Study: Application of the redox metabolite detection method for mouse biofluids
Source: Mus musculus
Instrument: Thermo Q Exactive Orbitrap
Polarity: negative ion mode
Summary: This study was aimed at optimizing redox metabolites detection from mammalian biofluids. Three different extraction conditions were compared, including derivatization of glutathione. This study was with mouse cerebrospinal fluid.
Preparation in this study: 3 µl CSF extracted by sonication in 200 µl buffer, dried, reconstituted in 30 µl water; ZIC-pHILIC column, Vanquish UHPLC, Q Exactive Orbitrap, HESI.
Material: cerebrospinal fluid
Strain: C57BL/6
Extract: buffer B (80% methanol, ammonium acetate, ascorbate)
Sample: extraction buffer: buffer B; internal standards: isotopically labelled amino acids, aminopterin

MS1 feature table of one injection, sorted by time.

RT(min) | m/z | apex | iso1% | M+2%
6.47 | 294.135 | 2.1e4 | - | -
6.47 | 328.925 | 1.9e4 | - | -
6.49 | 112.040 | 2.5e4 | - | -
6.49 | 151.051 | 1.9e4 | - | -
6.49 | 165.997 | 1.9e4 | - | -
6.52 | 93.019 | 3.2e4 | - | -
6.52 | 243.049 | 2.5e4 | - | -
6.52 | 207.139 | 2.2e4 | - | -
6.54 | 226.997 | 2.7e4 | - | -
6.54 | 145.087 | 1.9e4 | - | -
6.57 | 156.943 | 4.5e4 | - | -
6.57 | 283.041 | 2.6e4 | - | -
6.57 | 130.095 | 2.0e4 | - | -
6.59 | 228.999 | 8.6e4 | - | -
6.59 | 269.078 | 8.0e4 | - | -
6.59 | 159.011 | 4.1e4 | - | -
6.59 | 360.889 | 3.0e4 | - | -
6.59 | 275.041 | 2.7e4 | - | -
6.59 | 236.005 | 2.5e4 | - | -
6.59 | 166.051 | 2.1e4 | - | -
6.59 | 140.035 | 2.1e4 | - | -
6.59 | 215.067 | 1.7e4 | - | -
6.59 | 249.171 | 1.7e4 | - | -
6.61 | 263.041 | 2.0e4 | - | -
6.62 | 298.914 | 4.8e4 | - | -
6.62 | 294.994 | 2.6e4 | - | -
6.62 | 139.051 | 2.3e4 | - | -
6.62 | 213.002 | 2.0e4 | - | -
6.62 | 211.025 | 1.9e4 | - | -
6.64 | 133.066 | 2.2e4 | - | -
6.64 | 125.024 | 2.2e4 | - | -
6.64 | 123.009 | 1.7e4 | - | -
6.64 | 328.925 | 1.7e4 | - | -
6.67 | 96.009 | 2.3e4 | - | -
6.67 | 155.046 | 1.8e4 | - | -
6.69 | 96.977 | 9.7e4 | - | -
6.69 | 107.036 | 5.5e4 | - | -
6.69 | 269.078 | 5.2e4 | - | -
6.69 | 132.030 | 4.0e4 | - | -
6.69 | 186.041 | 3.0e4 | - | -
6.69 | 265.044 | 2.7e4 | - | -
6.69 | 122.036 | 2.4e4 | - | -
6.69 | 206.047 | 1.8e4 | - | -
6.72 | 140.978 | 9.6e4 | - | -
6.72 | 153.031 | 4.4e4 | - | -
6.72 | 233.030 | 3.5e4 | - | -
6.72 | 222.098 | 2.7e4 | - | -
6.72 | 185.043 | 2.7e4 | - | -
6.72 | 142.015 | 2.2e4 | - | -
6.72 | 136.974 | 2.1e4 | - | -
6.72 | 197.958 | 2.1e4 | - | -
6.72 | 163.077 | 2.0e4 | - | -
6.72 | 374.074 | 1.9e4 | - | -
6.74 | 134.047 | 3.0e4 | - | -
6.74 | 182.964 | 2.9e4 | - | -
6.74 | 132.868 | 2.8e4 | - | -
6.74 | 112.040 | 1.9e4 | - | -
6.74 | 97.030 | 1.7e4 | - | -
6.74 | 112.999 | 1.7e4 | - | -
6.77 | 220.936 | 4.9e4 | - | -
6.77 | 166.041 | 3.4e4 | - | -
6.77 | 93.019 | 3.3e4 | - | -
6.77 | 244.066 | 2.8e4 | - | -
6.77 | 221.182 | 2.5e4 | - | -
6.79 | 262.153 | 2.5e4 | - | -
6.82 | 394.966 | 7.0e4 | - | -
6.82 | 312.914 | 3.8e4 | - | -
6.82 | 400.869 | 3.1e4 | - | -
6.82 | 136.975 | 2.1e4 | - | -
6.82 | 139.077 | 2.0e4 | - | -
6.84 | 180.958 | 3.3e4 | - | -
6.84 | 94.977 | 2.3e4 | - | -
6.84 | 151.077 | 2.2e4 | - | -
6.87 | 134.047 | 3.5e4 | - | -
6.87 | 173.958 | 3.3e4 | - | -
6.87 | 174.955 | 2.3e4 | - | -
6.87 | 350.871 | 2.0e4 | - | -
6.87 | 398.874 | 1.8e4 | - | -
6.87 | 358.881 | 1.8e4 | - | -
6.89 | 152.996 | 6.3e4 | - | -
6.89 | 221.155 | 1.8e4 | - | -
6.89 | 112.999 | 1.8e4 | - | -
6.92 | 223.134 | 2.4e4 | - | -
6.92 | 140.035 | 2.1e4 | - | -
6.92 | 336.899 | 2.1e4 | - | -
6.92 | 86.025 | 1.8e4 | - | -
6.94 | 394.966 | 8.4e4 | - | -
6.94 | 328.880 | 2.3e4 | - | -
6.94 | 96.977 | 1.0e5 | - | -
6.94 | 206.950 | 1.0e5 | - | -
6.94 | 154.947 | 9.3e4 | - | -
6.94 | 187.098 | 7.8e4 | - | -
6.94 | 334.897 | 5.7e4 | - | -
6.94 | 184.968 | 3.8e4 | - | -
6.94 | 160.025 | 2.9e4 | - | -
6.94 | 310.878 | 2.7e4 | - | -
6.94 | 166.958 | 2.5e4 | - | -
6.94 | 260.929 | 2.4e4 | - | -
6.94 | 236.005 | 2.0e4 | - | -
6.94 | 116.935 | 2.0e4 | - | -
